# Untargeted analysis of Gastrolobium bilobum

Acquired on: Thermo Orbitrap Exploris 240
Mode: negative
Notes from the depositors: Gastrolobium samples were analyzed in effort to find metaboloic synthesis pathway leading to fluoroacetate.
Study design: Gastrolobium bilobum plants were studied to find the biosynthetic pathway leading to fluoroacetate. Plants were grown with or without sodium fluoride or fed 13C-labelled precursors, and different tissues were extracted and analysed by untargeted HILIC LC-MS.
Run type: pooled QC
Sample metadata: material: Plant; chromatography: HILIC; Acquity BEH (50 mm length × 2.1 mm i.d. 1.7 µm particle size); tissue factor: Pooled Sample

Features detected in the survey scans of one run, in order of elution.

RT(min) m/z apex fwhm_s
2.10 281.0368 1.5e5 1
2.10 225.0616 9.1e4 2
2.10 217.9920 9.0e4 2
2.10 297.0826 7.0e4 4
2.10 331.9953 5.6e4 1
2.10 192.0653 4.5e4 1
2.10 249.0148 4.2e4 1
2.10 155.8742 4.0e4 2
2.10 372.1236 3.9e4 2
2.11 192.0534 4.7e4 2
2.11 448.0319 4.6e4 2
2.11 318.0807 1.8e5 1
2.11 136.8630 1.7e5 3
2.11 288.9546 1.7e5 3
2.11 290.9522 1.3e5 3
2.11 289.0176 5.7e4 1
2.11 189.0404 4.9e4 1
2.12 107.0454 4.9e5 1
2.12 172.0228 2.9e5 1
2.12 327.0934 1.2e5 4
2.12 236.0775 1.1e5 1
2.12 357.1040 3.9e5 2
2.12 355.0459 1.8e5 3
2.12 311.0225 1.4e5 2
2.12 389.0929 1.2e5 2
2.12 273.9424 7.6e4 1
2.12 193.0353 6.4e4 5
2.12 289.0401 6.0e4 2
2.12 71.0138 5.0e4 2
2.13 243.0347 3.0e5 2
2.13 173.0092 2.0e5 2
2.13 301.9485 1.7e5 1
2.13 267.9528 1.1e5 1
2.13 401.0936 6.4e4 2
2.13 260.0249 5.4e4 1
2.13 117.0193 4.6e4 5
2.13 103.0038 4.2e4 3
2.13 438.1115 3.2e5 1
2.13 549.1385 3.2e5 1
2.13 309.0690 3.0e5 1
2.13 89.0356 2.9e5 1
2.13 129.0193 2.9e5 2
2.13 209.0303 2.2e5 2
2.13 425.0758 1.1e5 1
2.13 571.1204 1.1e5 1
2.13 205.0350 4.2e4 2
2.14 115.0037 3.3e5 4
2.14 111.0088 8.7e4 2
2.14 239.0562 6.8e4 2
2.14 101.0245 5.8e4 3
2.14 114.0197 5.7e4 1
2.14 194.9885 4.5e4 9
2.14 85.0297 4.2e4 4
2.14 113.0357 2.0e5 1
2.14 439.1165 1.8e5 1
2.14 317.0100 1.6e5 2
2.14 397.0705 1.4e5 1
2.14 170.0572 9.0e4 7
2.14 223.0613 8.1e4 3
2.14 192.0538 5.1e4 5
2.14 234.8324 3.1e4 2
2.14 353.0692 4.2e5 1
2.14 271.9742 4.1e5 2
2.14 363.0247 1.1e5 1
2.14 473.1625 1.0e5 1
2.14 118.0510 5.7e4 5
2.14 165.0357 5.4e4 3
2.15 345.0916 3.7e5 1
2.15 267.0211 1.8e5 2
2.15 216.0238 1.5e5 1
2.15 533.1719 1.4e5 1
2.16 300.0813 2.1e5 1
2.16 289.0173 5.8e4 4
2.16 360.0913 2.1e5 1
2.16 180.9814 2.0e5 2
2.16 174.0884 1.2e5 1
2.16 318.9798 6.0e4 7
2.17 337.0635 3.2e5 1
2.17 214.0333 3.1e5 2
2.17 390.8704 2.5e5 12
2.17 236.0151 2.2e5 2
2.17 286.9738 1.8e5 1
2.17 192.0231 1.6e5 1
2.17 273.9423 1.4e5 1
2.17 230.9127 1.4e5 1
2.17 431.0920 1.3e5 1
2.17 232.9105 1.1e5 2
2.17 245.9709 7.2e4 1
2.17 267.9528 6.7e4 2
2.17 135.0211 5.9e4 4
2.17 475.1301 5.5e4 3
2.17 299.9192 2.4e5 7
2.17 237.0617 2.3e5 4
2.17 217.0299 1.6e5 1
2.17 311.1098 1.4e5 1
2.17 322.0633 9.3e4 2
2.17 231.9166 7.1e4 3
2.17 304.0029 6.2e4 1
2.18 242.0519 2.3e5 1
2.18 347.0596 2.2e5 4
2.18 191.0446 1.9e5 3
2.18 293.0489 1.9e5 1
2.18 288.9546 1.6e5 5
2.18 128.9596 6.2e4 8
2.18 157.8721 3.5e4 3
2.18 138.8601 6.7e4 2
2.18 229.0016 5.0e4 4
2.19 383.0846 2.8e5 4
2.19 305.0127 7.5e4 5
2.19 367.9064 4.9e4 6
2.19 395.0185 4.3e4 2
2.19 90.9955 3.7e4 1
2.19 249.0147 3.6e4 2
2.19 461.1514 3.0e5 1
2.19 269.0879 8.7e4 1
2.19 222.9837 7.2e4 5
2.19 377.0854 6.2e4 2
2.19 399.9717 4.0e4 6
2.19 290.9711 3.7e4 2
2.19 404.1047 1.3e5 2
2.19 455.1017 7.4e4 2
2.19 273.9788 5.8e4 6
2.19 201.0017 4.9e4 5
2.19 388.1181 4.6e4 1
2.19 88.0040 3.9e4 1
2.20 533.1725 1.9e5 2
2.20 171.0064 1.1e5 2
2.20 379.0856 6.3e4 5
2.20 355.1245 4.5e4 1
2.20 401.1300 1.6e5 1
2.20 547.1876 1.5e5 1
2.20 418.1203 6.6e4 1
2.21 254.0154 1.1e5 5
2.21 398.0319 5.8e4 3
2.21 98.9068 5.4e4 5
2.21 420.0137 4.5e4 2
2.21 234.8324 4.4e4 3
2.21 91.0241 3.0e4 2
2.21 327.0936 2.9e4 2
2.21 476.1024 1.1e5 3
2.21 292.0057 8.5e4 3
2.21 418.0603 6.6e4 3
2.21 96.0454 5.6e4 2
2.21 219.0510 4.0e4 2
2.21 300.9196 3.2e4 2
2.21 195.0451 3.2e4 3
2.21 320.0160 3.1e4 2
2.21 346.0181 2.9e4 2
2.22 454.1203 4.8e5 1
2.22 158.0459 2.3e5 1
2.22 547.1031 2.0e5 1
2.22 202.0358 1.9e5 2
2.22 396.0786 1.7e5 1
2.22 361.9818 1.2e5 2
2.22 248.9218 1.1e5 2
2.22 227.9369 1.1e5 1
2.22 352.0263 9.9e4 2
2.22 356.9795 9.0e4 2
2.22 218.0670 8.7e4 2
2.22 360.0336 5.1e4 2
2.22 267.9528 3.8e4 4
2.22 317.0549 4.3e5 1
2.22 243.0180 3.4e5 2
2.22 168.9813 1.5e5 1
2.22 347.0347 6.6e4 3
2.22 192.0232 5.7e4 1
2.22 68.9957 5.3e4 2
2.22 175.9418 4.2e4 2
2.22 535.1880 2.0e5 1
2.22 406.1205 1.6e5 1
2.22 379.1014 1.1e5 2
2.22 457.1181 7.8e4 1
2.22 343.1246 7.6e4 1
2.22 91.0242 4.0e4 4
2.22 409.0967 3.9e4 2
2.23 389.1302 1.7e5 1
2.23 191.0675 8.7e4 3
2.23 258.9160 8.2e4 2
2.23 290.9811 7.7e4 5
2.23 326.9036 6.7e4 4
2.23 316.9479 6.1e4 2
2.23 395.0180 4.2e4 2
2.23 250.0182 3.2e4 3
2.23 290.9713 3.1e4 2
2.23 328.9042 3.0e4 2
2.23 146.9660 2.0e5 2
2.23 327.0311 1.8e5 2
2.23 248.9604 1.0e5 3
2.23 197.9632 7.2e4 2
2.23 180.9732 7.1e4 2
2.23 129.9758 5.3e4 3
2.23 260.0470 5.0e4 3
2.23 394.8909 4.3e4 2
2.23 219.0145 4.2e4 6
2.23 234.8323 3.2e4 3
2.24 249.0148 4.6e4 2
2.24 335.0597 4.0e5 1
2.24 306.0766 2.1e5 1
2.24 355.0457 1.4e5 2
2.24 403.0472 9.3e4 1
2.24 401.0938 6.6e4 1
2.24 423.0757 4.3e4 1
2.25 365.0492 1.2e5 1
2.25 217.9919 1.1e5 7
2.25 387.0311 9.1e4 1
2.25 366.9971 5.8e4 1
2.25 471.0347 4.2e4 1
2.25 210.9836 3.2e4 5
2.25 226.9965 9.6e4 5
2.25 344.9790 5.6e4 9
2.25 377.0859 5.1e4 2
2.25 260.9164 4.1e4 2
2.26 401.1301 1.3e5 1
2.26 187.1199 1.0e5 1
2.26 311.0150 7.3e4 1
2.26 325.0778 4.3e5 1
2.26 232.9447 8.4e4 1
2.26 252.9731 5.8e4 1
2.26 305.8852 5.6e4 1
2.26 264.8820 5.4e4 2
2.27 360.0339 1.2e5 2
2.27 307.0072 7.4e4 2
2.27 227.0535 5.6e4 7
2.27 277.0329 4.7e4 3
2.27 481.0964 4.6e4 3
2.27 193.9078 4.4e4 2
2.27 428.8559 3.4e4 2
2.27 488.8772 2.7e5 1
2.27 132.0303 2.7e5 3
2.27 196.8946 2.0e5 4
2.27 78.9589 1.3e5 1
2.27 196.9761 1.1e5 3
2.27 200.9863 1.1e5 3
2.27 230.0071 9.7e4 2
2.27 135.0299 9.5e4 5
2.27 608.8360 9.5e4 2
2.27 91.0243 4.1e4 4
2.27 235.9029 3.5e4 1
2.28 142.9751 3.1e5 2
2.28 510.8592 2.2e5 2
2.28 196.9507 2.0e5 1
2.28 294.9277 1.7e5 1
2.28 289.8692 9.2e4 2
2.28 542.7964 9.2e4 2
2.28 586.8535 7.5e4 1
2.28 178.9402 6.8e4 1
2.28 243.8636 6.7e4 1
2.28 158.9254 6.6e4 1
2.28 230.7663 6.1e4 3
2.28 98.9738 5.6e4 2
2.28 163.0248 5.2e4 6
2.28 647.7876 3.2e4 2
2.28 260.9593 2.2e5 3
2.28 335.8746 2.0e5 2
2.28 207.0147 1.7e5 3
2.28 227.0580 1.6e5 2
2.28 668.8156 1.1e5 2
2.28 387.8460 9.7e4 2
2.28 155.8742 6.7e4 6
2.28 635.7950 6.3e4 1
2.28 619.8265 6.0e4 2
2.28 460.9466 5.7e4 2
2.28 283.9031 5.1e4 2
2.28 695.7746 4.8e4 2
2.28 657.8255 3.1e4 1
2.29 263.0173 2.0e5 3
2.29 444.8195 1.8e5 3
2.29 387.0101 1.4e5 2
2.29 232.7638 8.7e4 3
2.29 630.8174 8.3e4 2
2.29 346.8427 7.2e4 3
2.29 238.8978 6.3e4 2
2.29 226.8014 4.8e4 3
2.29 597.7984 4.7e4 2
2.29 210.9625 3.9e5 3
2.29 159.9653 1.4e5 3
2.29 157.8719 4.9e4 3
2.29 254.9132 4.3e4 2
2.29 247.0226 3.7e4 2
2.30 548.8113 5.6e4 1
2.30 228.0644 5.1e4 1
2.30 586.8070 4.0e4 2
2.30 317.0103 1.5e5 4
2.30 294.8713 8.4e4 3
2.30 466.8017 7.4e4 2
2.30 564.7781 6.9e4 3
2.30 234.7615 6.5e4 4
2.30 267.9529 4.5e4 2
2.30 119.0350 3.6e4 4
2.30 408.8806 3.3e4 2
2.30 223.0459 3.2e4 2
2.31 216.9284 3.3e5 4
2.31 336.8874 1.6e5 3
2.31 434.8643 1.5e5 3
2.31 284.9160 9.7e4 2
2.31 232.9105 9.5e4 2
2.31 231.9165 6.6e4 6
2.31 218.9653 5.0e4 2
2.31 224.8035 4.9e4 3
2.31 368.8248 4.4e4 4
2.31 408.9917 3.7e4 2
2.31 332.9858 3.7e4 2
2.31 200.8903 3.5e4 1
2.31 198.9179 7.5e4 4
2.31 316.8534 7.0e4 3
2.31 78.9592 6.0e4 2
2.31 203.9367 5.3e4 3
2.31 305.8853 5.2e4 2
2.31 143.9520 4.8e4 5
2.31 348.8430 4.0e4 4
2.31 387.1144 3.6e4 3
2.31 325.0778 3.2e5 2
2.31 164.9570 2.2e5 3
2.31 227.9368 1.3e5 2
2.31 333.0595 1.2e5 1
2.31 252.9732 4.7e4 3
2.31 318.8537 4.5e4 6
2.31 242.8999 3.8e4 2
2.31 141.9364 3.3e4 2
2.31 71.0139 3.3e4 2
2.32 362.8754 2.5e5 5
2.32 233.9364 1.7e5 3
2.32 230.9128 1.1e5 3
2.32 299.9191 7.8e4 2
2.32 111.0087 6.7e4 5
2.32 68.9958 6.7e4 1
2.32 231.9469 6.2e4 2
2.32 305.0491 2.7e5 2
2.32 355.0457 9.5e4 2
2.32 357.1040 4.9e4 2
2.32 311.0150 4.7e4 3
2.32 239.0563 3.8e4 2
2.32 117.0193 3.6e4 4
2.33 93.0079 4.0e5 5
2.33 154.0622 8.1e4 2
2.33 232.9445 5.7e4 4
2.33 175.0612 5.1e4 3
2.33 217.9918 3.7e4 2
2.33 375.0521 3.5e5 3
2.33 115.0037 1.2e5 4
2.33 290.9524 1.1e5 2
2.33 288.9546 1.0e5 3
2.33 223.0612 3.7e4 4
2.34 209.0667 2.7e5 2
2.34 293.0633 1.6e5 2
2.34 391.0403 7.9e4 1
2.34 369.0584 6.0e4 1
2.34 170.0573 5.9e4 2
2.34 161.0456 4.3e4 3
2.34 99.0089 3.6e4 3
2.34 219.1100 3.3e4 1
2.34 179.0561 4.7e5 1
2.34 241.0919 2.8e5 1
2.34 271.0814 2.7e5 2
2.34 149.0456 2.6e5 1
2.34 131.0826 2.2e5 1
2.34 163.0612 1.1e5 1
2.34 319.0346 6.7e4 1
2.34 219.0147 6.2e4 3
2.34 105.0193 5.7e4 3
2.34 309.0794 5.6e4 1
2.34 190.8425 3.5e4 6
2.34 361.0514 3.4e4 1
2.35 276.0337 1.5e5 2
2.35 275.0298 5.6e4 1
2.35 321.0350 5.5e4 2
2.35 226.9963 7.8e4 1
2.35 100.9044 3.2e4 3
2.36 311.1688 4.5e4 2
2.36 292.9815 4.8e4 2
2.36 200.8903 4.8e4 3
2.36 296.8715 4.4e4 8
2.36 199.0071 3.4e4 3
2.36 340.8597 4.5e5 1
2.36 148.9188 3.4e5 2
2.36 342.8549 3.1e5 1
2.36 102.9335 2.2e5 2
2.36 148.9390 2.0e5 2
2.36 198.8948 1.2e5 3
2.36 196.9219 9.6e4 2
2.36 150.9345 8.0e4 2
2.36 104.9289 7.7e4 2
2.36 490.7854 7.0e4 1
2.36 130.9397 6.2e4 2
2.36 488.7882 6.1e4 1
2.36 357.8498 5.6e4 1
2.36 235.9260 5.6e4 2
2.36 410.8426 5.6e4 2
2.36 150.9165 3.8e4 2
2.36 414.8124 3.6e4 3
2.36 154.9051 3.1e4 3
2.36 486.7902 3.1e4 1
2.36 351.8672 3.1e4 1
2.37 338.8592 1.1e5 3
2.37 260.9163 1.1e5 3
2.37 209.9190 1.1e5 2
2.37 344.8511 9.5e4 1
2.37 408.8465 7.0e4 2
2.37 346.8254 6.0e4 2
2.37 211.9145 4.4e4 1
